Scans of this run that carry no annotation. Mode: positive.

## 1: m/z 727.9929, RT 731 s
peak_list = [(119.090,33),(226.954,56),(420.884,29),(481.306,33),(557.860,23),(674.505,24),(685.434,999),(685.542,45),(686.437,719),(687.442,154),(688.430,36),(703.423,23),(723.468,32),(725.456,29)]

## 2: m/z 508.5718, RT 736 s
peak_list = [(226.945,999),(253.878,355),(256.269,347),(264.933,363),(283.969,347),(285.297,372),(357.154,363),(357.180,504),(371.164,636),(439.146,545),(464.511,347),(469.331,355),(505.537,372),(506.260,421)]

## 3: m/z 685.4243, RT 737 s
peak_list = [(55.974,205),(158.965,191),(226.954,999),(357.217,177),(362.928,303),(363.375,177),(363.929,174),(398.889,174),(430.912,440),(445.686,188),(446.825,225),(682.570,181),(683.438,443),(683.531,256)]

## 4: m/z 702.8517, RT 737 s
peak_list = [(116.151,84),(158.964,360),(226.951,796),(294.936,122),(301.228,64),(362.925,373),(430.913,999),(466.137,66),(498.901,378),(499.893,86),(566.891,185),(634.874,145),(698.985,157),(700.493,74)]

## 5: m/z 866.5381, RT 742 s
peak_list = [(226.951,235),(344.204,79),(358.218,378),(359.220,190),(376.230,175),(430.912,104),(458.311,215),(460.323,999),(461.327,312),(462.324,93),(566.889,79),(764.449,109),(765.448,89),(866.549,527)]

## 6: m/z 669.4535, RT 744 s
peak_list = [(90.052,133),(94.077,110),(158.964,206),(163.080,117),(180.101,115),(226.954,999),(301.209,110),(355.707,124),(362.925,365),(379.910,104),(430.913,329),(498.896,236),(566.891,241),(634.855,137)]

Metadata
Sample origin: Cyanobacteria
Acquired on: maXis
Preparation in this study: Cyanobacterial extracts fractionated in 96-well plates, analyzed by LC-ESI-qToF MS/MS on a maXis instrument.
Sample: method: LC-ESI-qToF MS/MS, maXis
Data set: Cyanobacteria
